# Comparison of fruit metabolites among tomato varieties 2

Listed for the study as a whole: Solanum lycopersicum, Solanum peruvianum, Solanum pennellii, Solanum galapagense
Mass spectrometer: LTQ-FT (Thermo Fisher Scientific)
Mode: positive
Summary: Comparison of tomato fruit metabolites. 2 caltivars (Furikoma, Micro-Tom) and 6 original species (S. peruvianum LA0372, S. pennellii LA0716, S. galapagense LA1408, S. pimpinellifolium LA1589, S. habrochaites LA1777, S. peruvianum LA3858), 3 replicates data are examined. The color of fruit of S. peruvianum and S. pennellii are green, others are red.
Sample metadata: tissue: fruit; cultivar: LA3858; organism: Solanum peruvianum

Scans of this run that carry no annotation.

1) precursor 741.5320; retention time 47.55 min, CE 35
Peak: 600.306, Intensity: 100

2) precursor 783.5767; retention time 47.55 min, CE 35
Peak: 311.279, Intensity: 7;
Peak: 455.491, Intensity: 28;
Peak: 500.378, Intensity: 15;
Peak: 502.405, Intensity: 50;
Peak: 520.733, Intensity: 40;
Peak: 521.548, Intensity: 100;
Peak: 599.502, Intensity: 21;
Peak: 671.270, Intensity: 25;
Peak: 722.308, Intensity: 6;
Peak: 729.775, Intensity: 56;
Peak: 737.177, Intensity: 8;
Peak: 755.525, Intensity: 13;
Peak: 765.183, Intensity: 23

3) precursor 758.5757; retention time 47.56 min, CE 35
Peak: 281.139, Intensity: 39;
Peak: 417.279, Intensity: 24;
Peak: 437.174, Intensity: 18;
Peak: 478.552, Intensity: 21;
Peak: 500.372, Intensity: 12;
Peak: 501.410, Intensity: 46;
Peak: 502.360, Intensity: 100;
Peak: 503.177, Intensity: 12;
Peak: 573.331, Intensity: 16;
Peak: 575.442, Intensity: 25;
Peak: 617.434, Intensity: 59;
Peak: 642.181, Intensity: 13;
Peak: 740.364, Intensity: 19;
Peak: 741.174, Intensity: 21

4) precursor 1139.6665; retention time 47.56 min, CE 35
Peak: 1010.473, Intensity: 3;
Peak: 1053.571, Intensity: 3;
Peak: 1081.551, Intensity: 100;
Peak: 1082.541, Intensity: 2;
Peak: 1111.681, Intensity: 3;
Peak: 1121.576, Intensity: 37

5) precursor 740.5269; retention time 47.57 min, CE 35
Peak: 599.437, Intensity: 100

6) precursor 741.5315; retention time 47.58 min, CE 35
Peak: 600.369, Intensity: 100

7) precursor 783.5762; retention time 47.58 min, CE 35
Peak: 380.459, Intensity: 12;
Peak: 440.260, Intensity: 14;
Peak: 443.335, Intensity: 19;
Peak: 501.594, Intensity: 53;
Peak: 502.449, Intensity: 100;
Peak: 503.287, Intensity: 92;
Peak: 504.325, Intensity: 11;
Peak: 519.146, Intensity: 10;
Peak: 520.446, Intensity: 84;
Peak: 521.344, Intensity: 27;
Peak: 523.358, Intensity: 14;
Peak: 658.951, Intensity: 14;
Peak: 671.159, Intensity: 14;
Peak: 698.360, Intensity: 13

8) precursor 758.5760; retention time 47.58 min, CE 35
Peak: 428.656, Intensity: 35;
Peak: 478.368, Intensity: 24;
Peak: 493.560, Intensity: 26;
Peak: 496.177, Intensity: 39;
Peak: 502.188, Intensity: 100;
Peak: 512.361, Intensity: 17;
Peak: 519.656, Intensity: 41;
Peak: 520.695, Intensity: 22;
Peak: 575.837, Intensity: 21;
Peak: 660.492, Intensity: 18;
Peak: 699.317, Intensity: 22;
Peak: 701.614, Intensity: 24;
Peak: 731.150, Intensity: 34;
Peak: 736.234, Intensity: 24

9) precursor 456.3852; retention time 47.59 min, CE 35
Peak: 138.166, Intensity: 100;
Peak: 290.253, Intensity: 10;
Peak: 301.269, Intensity: 16;
Peak: 318.158, Intensity: 10;
Peak: 332.213, Intensity: 10;
Peak: 344.333, Intensity: 15;
Peak: 346.330, Intensity: 12;
Peak: 358.248, Intensity: 12;
Peak: 360.371, Intensity: 21;
Peak: 372.407, Intensity: 19;
Peak: 374.318, Intensity: 15;
Peak: 386.424, Intensity: 14;
Peak: 400.215, Intensity: 17;
Peak: 439.290, Intensity: 35

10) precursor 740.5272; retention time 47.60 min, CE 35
Peak: 599.402, Intensity: 100

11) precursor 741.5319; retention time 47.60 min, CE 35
Peak: 599.770, Intensity: 20;
Peak: 600.460, Intensity: 100

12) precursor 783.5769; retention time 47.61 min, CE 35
Peak: 309.304, Intensity: 6;
Peak: 465.753, Intensity: 6;
Peak: 485.229, Intensity: 17;
Peak: 501.415, Intensity: 10;
Peak: 502.965, Intensity: 100;
Peak: 503.613, Intensity: 25;
Peak: 520.471, Intensity: 29;
Peak: 521.952, Intensity: 12;
Peak: 553.883, Intensity: 45;
Peak: 599.305, Intensity: 16;
Peak: 621.267, Intensity: 26;
Peak: 628.775, Intensity: 8;
Peak: 701.826, Intensity: 41;
Peak: 736.340, Intensity: 16

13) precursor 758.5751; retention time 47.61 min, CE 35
Peak: 281.068, Intensity: 13;
Peak: 341.078, Intensity: 46;
Peak: 461.765, Intensity: 11;
Peak: 478.318, Intensity: 33;
Peak: 496.438, Intensity: 10;
Peak: 502.319, Intensity: 100;
Peak: 503.300, Intensity: 30;
Peak: 599.592, Intensity: 21;
Peak: 617.838, Intensity: 24;
Peak: 722.632, Intensity: 22;
Peak: 733.245, Intensity: 15;
Peak: 740.367, Intensity: 15;
Peak: 741.152, Intensity: 13;
Peak: 742.204, Intensity: 16

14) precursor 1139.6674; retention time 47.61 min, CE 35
Peak: 1010.520, Intensity: 5;
Peak: 1053.623, Intensity: 3;
Peak: 1081.533, Intensity: 100;
Peak: 1082.565, Intensity: 3;
Peak: 1111.644, Intensity: 2;
Peak: 1121.568, Intensity: 39

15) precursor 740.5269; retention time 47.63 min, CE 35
Peak: 599.412, Intensity: 100

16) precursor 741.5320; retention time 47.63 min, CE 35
Peak: 599.750, Intensity: 24;
Peak: 600.465, Intensity: 100

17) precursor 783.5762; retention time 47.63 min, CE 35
Peak: 407.260, Intensity: 26;
Peak: 425.334, Intensity: 10;
Peak: 443.386, Intensity: 15;
Peak: 453.132, Intensity: 22;
Peak: 502.489, Intensity: 100;
Peak: 503.493, Intensity: 91;
Peak: 519.431, Intensity: 29;
Peak: 520.544, Intensity: 79;
Peak: 521.269, Intensity: 63;
Peak: 553.324, Intensity: 64;
Peak: 591.481, Intensity: 45;
Peak: 599.375, Intensity: 13;
Peak: 600.340, Intensity: 20;
Peak: 690.368, Intensity: 13

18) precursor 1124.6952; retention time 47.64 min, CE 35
Peak: 995.564, Intensity: 7;
Peak: 1038.604, Intensity: 4;
Peak: 1062.600, Intensity: 2;
Peak: 1065.800, Intensity: 11;
Peak: 1066.604, Intensity: 100;
Peak: 1067.585, Intensity: 4;
Peak: 1096.490, Intensity: 4;
Peak: 1106.554, Intensity: 27

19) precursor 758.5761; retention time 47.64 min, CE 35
Peak: 253.212, Intensity: 19;
Peak: 281.266, Intensity: 38;
Peak: 453.464, Intensity: 33;
Peak: 455.165, Intensity: 22;
Peak: 478.465, Intensity: 48;
Peak: 491.110, Intensity: 21;
Peak: 493.385, Intensity: 35;
Peak: 496.466, Intensity: 83;
Peak: 502.467, Intensity: 100;
Peak: 573.476, Intensity: 25;
Peak: 617.549, Intensity: 23;
Peak: 680.210, Intensity: 43;
Peak: 722.705, Intensity: 40;
Peak: 741.080, Intensity: 61

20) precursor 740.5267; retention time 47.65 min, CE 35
Peak: 599.412, Intensity: 100

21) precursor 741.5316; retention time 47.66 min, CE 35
Peak: 599.589, Intensity: 14;
Peak: 600.452, Intensity: 100

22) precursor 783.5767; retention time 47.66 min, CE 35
Peak: 439.211, Intensity: 9;
Peak: 502.564, Intensity: 100;
Peak: 503.378, Intensity: 78;
Peak: 518.362, Intensity: 10;
Peak: 521.171, Intensity: 67;
Peak: 538.936, Intensity: 37;
Peak: 556.028, Intensity: 18;
Peak: 598.992, Intensity: 8;
Peak: 621.197, Intensity: 8;
Peak: 654.814, Intensity: 24;
Peak: 671.334, Intensity: 29;
Peak: 685.303, Intensity: 13;
Peak: 724.719, Intensity: 9;
Peak: 755.635, Intensity: 28

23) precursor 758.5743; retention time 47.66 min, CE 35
Peak: 281.245, Intensity: 22;
Peak: 324.968, Intensity: 27;
Peak: 341.375, Intensity: 32;
Peak: 346.086, Intensity: 20;
Peak: 397.480, Intensity: 28;
Peak: 409.310, Intensity: 19;
Peak: 419.431, Intensity: 22;
Peak: 429.119, Intensity: 35;
Peak: 478.456, Intensity: 26;
Peak: 496.326, Intensity: 100;
Peak: 502.436, Intensity: 97;
Peak: 520.197, Intensity: 65;
Peak: 573.484, Intensity: 25;
Peak: 600.547, Intensity: 27

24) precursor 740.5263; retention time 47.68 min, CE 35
Peak: 599.381, Intensity: 100

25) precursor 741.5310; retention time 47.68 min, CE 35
Peak: 599.641, Intensity: 19;
Peak: 600.500, Intensity: 100

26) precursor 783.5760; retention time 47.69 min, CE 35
Peak: 459.540, Intensity: 21;
Peak: 502.265, Intensity: 100;
Peak: 503.439, Intensity: 46;
Peak: 520.247, Intensity: 68;
Peak: 521.261, Intensity: 35;
Peak: 527.358, Intensity: 8;
Peak: 553.705, Intensity: 32;
Peak: 555.593, Intensity: 6;
Peak: 599.544, Intensity: 15;
Peak: 643.512, Intensity: 9;
Peak: 670.456, Intensity: 14;
Peak: 672.359, Intensity: 6;
Peak: 710.006, Intensity: 6;
Peak: 765.023, Intensity: 8

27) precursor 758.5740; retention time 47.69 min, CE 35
Peak: 253.212, Intensity: 14;
Peak: 281.136, Intensity: 21;
Peak: 344.823, Intensity: 12;
Peak: 425.498, Intensity: 10;
Peak: 478.222, Intensity: 32;
Peak: 487.162, Intensity: 14;
Peak: 496.332, Intensity: 100;
Peak: 502.355, Intensity: 69;
Peak: 557.874, Intensity: 20;
Peak: 584.316, Intensity: 12;
Peak: 617.841, Intensity: 77;
Peak: 727.266, Intensity: 21;
Peak: 732.604, Intensity: 10;
Peak: 733.592, Intensity: 33

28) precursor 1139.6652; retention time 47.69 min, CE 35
Peak: 1010.479, Intensity: 5;
Peak: 1053.564, Intensity: 3;
Peak: 1081.586, Intensity: 100;
Peak: 1111.545, Intensity: 3;
Peak: 1121.611, Intensity: 41

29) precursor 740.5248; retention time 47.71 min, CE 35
Peak: 599.369, Intensity: 100

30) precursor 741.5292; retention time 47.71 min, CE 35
Peak: 599.863, Intensity: 29;
Peak: 600.494, Intensity: 100

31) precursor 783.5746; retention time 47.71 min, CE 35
Peak: 316.377, Intensity: 11;
Peak: 502.031, Intensity: 79;
Peak: 503.401, Intensity: 100;
Peak: 504.370, Intensity: 31;
Peak: 519.762, Intensity: 21;
Peak: 520.526, Intensity: 52;
Peak: 521.451, Intensity: 28;
Peak: 541.348, Intensity: 21;
Peak: 553.325, Intensity: 35;
Peak: 599.903, Intensity: 17;
Peak: 654.421, Intensity: 11;
Peak: 709.411, Intensity: 12;
Peak: 737.320, Intensity: 32;
Peak: 739.246, Intensity: 22

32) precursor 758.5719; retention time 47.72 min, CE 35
Peak: 341.059, Intensity: 20;
Peak: 372.122, Intensity: 20;
Peak: 478.579, Intensity: 43;
Peak: 479.356, Intensity: 26;
Peak: 496.296, Intensity: 100;
Peak: 501.935, Intensity: 70;
Peak: 502.614, Intensity: 60;
Peak: 520.485, Intensity: 22;
Peak: 549.055, Intensity: 38;
Peak: 617.460, Intensity: 28;
Peak: 678.485, Intensity: 20;
Peak: 732.544, Intensity: 30;
Peak: 739.798, Intensity: 32;
Peak: 740.906, Intensity: 21

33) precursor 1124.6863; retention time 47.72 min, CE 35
Peak: 994.895, Intensity: 5;
Peak: 995.618, Intensity: 6;
Peak: 1038.624, Intensity: 4;
Peak: 1065.775, Intensity: 33;
Peak: 1066.635, Intensity: 100;
Peak: 1067.773, Intensity: 4;
Peak: 1096.575, Intensity: 4;
Peak: 1105.931, Intensity: 9;
Peak: 1106.657, Intensity: 26

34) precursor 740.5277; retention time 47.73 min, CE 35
Peak: 599.362, Intensity: 100

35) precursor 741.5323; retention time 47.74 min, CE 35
Peak: 599.428, Intensity: 23;
Peak: 600.454, Intensity: 100

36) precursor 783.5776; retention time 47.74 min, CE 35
Peak: 337.380, Intensity: 17;
Peak: 381.139, Intensity: 12;
Peak: 447.695, Intensity: 13;
Peak: 500.920, Intensity: 29;
Peak: 502.360, Intensity: 100;
Peak: 503.381, Intensity: 56;
Peak: 504.470, Intensity: 21;
Peak: 518.283, Intensity: 15;
Peak: 520.125, Intensity: 67;
Peak: 521.000, Intensity: 8;
Peak: 559.238, Intensity: 50;
Peak: 599.743, Intensity: 12;
Peak: 600.608, Intensity: 32;
Peak: 759.433, Intensity: 9

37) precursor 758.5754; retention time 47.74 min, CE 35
Peak: 249.286, Intensity: 5;
Peak: 266.947, Intensity: 6;
Peak: 281.179, Intensity: 100;
Peak: 358.211, Intensity: 6;
Peak: 412.198, Intensity: 6;
Peak: 422.676, Intensity: 10;
Peak: 478.362, Intensity: 68;
Peak: 496.417, Intensity: 69;
Peak: 502.376, Intensity: 69;
Peak: 503.013, Intensity: 13;
Peak: 555.642, Intensity: 6;
Peak: 589.571, Intensity: 8;
Peak: 660.458, Intensity: 12;
Peak: 726.423, Intensity: 9

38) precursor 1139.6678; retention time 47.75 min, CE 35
Peak: 1010.485, Intensity: 4;
Peak: 1053.551, Intensity: 3;
Peak: 1081.539, Intensity: 100;
Peak: 1082.711, Intensity: 3;
Peak: 1111.555, Intensity: 2;
Peak: 1121.588, Intensity: 40

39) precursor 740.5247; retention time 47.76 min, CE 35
Peak: 599.495, Intensity: 100

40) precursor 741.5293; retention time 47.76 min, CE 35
Peak: 599.418, Intensity: 27;
Peak: 600.433, Intensity: 100

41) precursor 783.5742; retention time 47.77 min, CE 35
Peak: 380.244, Intensity: 21;
Peak: 406.322, Intensity: 22;
Peak: 424.228, Intensity: 18;
Peak: 502.357, Intensity: 100;
Peak: 503.411, Intensity: 78;
Peak: 520.728, Intensity: 72;
Peak: 521.573, Intensity: 39;
Peak: 553.627, Intensity: 36;
Peak: 567.858, Intensity: 25;
Peak: 694.158, Intensity: 53;
Peak: 713.206, Intensity: 16;
Peak: 735.333, Intensity: 15;
Peak: 741.204, Intensity: 23;
Peak: 763.592, Intensity: 32

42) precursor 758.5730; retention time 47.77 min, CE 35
Peak: 267.135, Intensity: 18;
Peak: 281.186, Intensity: 69;
Peak: 291.332, Intensity: 27;
Peak: 456.869, Intensity: 47;
Peak: 478.311, Intensity: 59;
Peak: 479.294, Intensity: 31;
Peak: 496.272, Intensity: 97;
Peak: 501.909, Intensity: 27;
Peak: 502.539, Intensity: 100;
Peak: 555.244, Intensity: 16;
Peak: 567.256, Intensity: 13;
Peak: 585.239, Intensity: 17;
Peak: 595.534, Intensity: 27;
Peak: 712.785, Intensity: 15

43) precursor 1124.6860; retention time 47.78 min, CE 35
Peak: 864.589, Intensity: 2;
Peak: 994.578, Intensity: 3;
Peak: 995.589, Intensity: 7;
Peak: 1038.713, Intensity: 3;
Peak: 1065.782, Intensity: 40;
Peak: 1066.649, Intensity: 100;
Peak: 1067.652, Intensity: 3;
Peak: 1096.596, Intensity: 3;
Peak: 1105.779, Intensity: 9;
Peak: 1106.630, Intensity: 26

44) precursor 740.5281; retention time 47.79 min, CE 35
Peak: 599.437, Intensity: 100

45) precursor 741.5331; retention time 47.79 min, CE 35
Peak: 599.471, Intensity: 35;
Peak: 600.462, Intensity: 100

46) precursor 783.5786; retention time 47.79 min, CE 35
Peak: 342.152, Intensity: 8;
Peak: 360.211, Intensity: 12;
Peak: 439.854, Intensity: 6;
Peak: 498.462, Intensity: 8;
Peak: 502.335, Intensity: 100;
Peak: 503.331, Intensity: 80;
Peak: 520.375, Intensity: 64;
Peak: 521.272, Intensity: 46;
Peak: 522.546, Intensity: 5;
Peak: 600.344, Intensity: 18;
Peak: 620.519, Intensity: 17;
Peak: 670.996, Intensity: 6;
Peak: 711.477, Intensity: 12;
Peak: 765.972, Intensity: 6

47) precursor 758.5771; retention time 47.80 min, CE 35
Peak: 281.236, Intensity: 56;
Peak: 284.889, Intensity: 36;
Peak: 341.145, Intensity: 15;
Peak: 356.134, Intensity: 26;
Peak: 398.422, Intensity: 17;
Peak: 478.459, Intensity: 70;
Peak: 496.309, Intensity: 70;
Peak: 502.404, Intensity: 100;
Peak: 503.042, Intensity: 20;
Peak: 578.618, Intensity: 17;
Peak: 611.740, Intensity: 17;
Peak: 650.958, Intensity: 14;
Peak: 701.694, Intensity: 17;
Peak: 741.520, Intensity: 35

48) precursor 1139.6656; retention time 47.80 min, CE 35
Peak: 1010.582, Intensity: 4;
Peak: 1053.558, Intensity: 3;
Peak: 1081.563, Intensity: 100;
Peak: 1082.650, Intensity: 3;
Peak: 1111.579, Intensity: 2;
Peak: 1121.543, Intensity: 40

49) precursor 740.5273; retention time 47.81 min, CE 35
Peak: 599.355, Intensity: 100

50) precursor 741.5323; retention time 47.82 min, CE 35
Peak: 600.351, Intensity: 100

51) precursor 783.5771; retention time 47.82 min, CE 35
Peak: 265.011, Intensity: 4;
Peak: 441.306, Intensity: 6;
Peak: 455.341, Intensity: 8;
Peak: 459.297, Intensity: 16;
Peak: 462.384, Intensity: 8;
Peak: 502.431, Intensity: 100;
Peak: 503.434, Intensity: 48;
Peak: 520.271, Intensity: 38;
Peak: 521.090, Intensity: 15;
Peak: 554.038, Intensity: 29;
Peak: 600.314, Intensity: 28;
Peak: 630.593, Intensity: 7;
Peak: 736.954, Intensity: 5;
Peak: 765.613, Intensity: 6

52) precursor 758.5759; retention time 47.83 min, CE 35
Peak: 280.985, Intensity: 82;
Peak: 281.744, Intensity: 23;
Peak: 342.389, Intensity: 13;
Peak: 391.259, Intensity: 42;
Peak: 428.868, Intensity: 49;
Peak: 496.379, Intensity: 100;
Peak: 534.228, Intensity: 27;
Peak: 575.484, Intensity: 24;
Peak: 586.517, Intensity: 24;
Peak: 593.607, Intensity: 32;
Peak: 617.082, Intensity: 39;
Peak: 626.241, Intensity: 23;
Peak: 632.538, Intensity: 12;
Peak: 740.462, Intensity: 34

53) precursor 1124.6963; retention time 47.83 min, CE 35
Peak: 863.526, Intensity: 2;
Peak: 864.604, Intensity: 2;
Peak: 994.577, Intensity: 7;
Peak: 995.613, Intensity: 6;
Peak: 1037.580, Intensity: 3;
Peak: 1038.671, Intensity: 4;
Peak: 1065.631, Intensity: 84;
Peak: 1066.609, Intensity: 100;
Peak: 1067.643, Intensity: 2;
Peak: 1095.604, Intensity: 3;
Peak: 1096.569, Intensity: 4;
Peak: 1105.663, Intensity: 20;
Peak: 1106.629, Intensity: 24

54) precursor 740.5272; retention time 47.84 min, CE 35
Peak: 599.402, Intensity: 100

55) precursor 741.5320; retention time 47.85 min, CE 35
Peak: 599.649, Intensity: 23;
Peak: 600.459, Intensity: 100

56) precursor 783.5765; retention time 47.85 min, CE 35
Peak: 381.327, Intensity: 17;
Peak: 409.781, Intensity: 14;
Peak: 442.671, Intensity: 16;
Peak: 478.664, Intensity: 24;
Peak: 502.353, Intensity: 100;
Peak: 503.336, Intensity: 58;
Peak: 519.424, Intensity: 20;
Peak: 520.393, Intensity: 22;
Peak: 521.299, Intensity: 30;
Peak: 555.172, Intensity: 43;
Peak: 563.479, Intensity: 16;
Peak: 624.107, Intensity: 17;
Peak: 737.267, Intensity: 22;
Peak: 739.036, Intensity: 55

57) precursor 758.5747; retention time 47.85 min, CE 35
Peak: 438.980, Intensity: 28;
Peak: 478.466, Intensity: 100;
Peak: 496.404, Intensity: 96;
Peak: 503.154, Intensity: 45;
Peak: 512.857, Intensity: 23;
Peak: 522.890, Intensity: 21;
Peak: 573.346, Intensity: 21;
Peak: 577.252, Intensity: 47;
Peak: 597.417, Intensity: 19;
Peak: 617.738, Intensity: 22;
Peak: 630.794, Intensity: 75;
Peak: 729.012, Intensity: 25;
Peak: 739.968, Intensity: 61;
Peak: 740.603, Intensity: 26

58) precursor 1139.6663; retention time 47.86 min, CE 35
Peak: 1010.464, Intensity: 4;
Peak: 1053.659, Intensity: 3;
Peak: 1081.552, Intensity: 100;
Peak: 1082.594, Intensity: 3;
Peak: 1111.502, Intensity: 3;
Peak: 1121.576, Intensity: 39

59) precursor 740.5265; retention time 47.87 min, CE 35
Peak: 599.400, Intensity: 100

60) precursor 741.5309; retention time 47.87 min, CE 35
Peak: 599.563, Intensity: 21;
Peak: 600.414, Intensity: 100
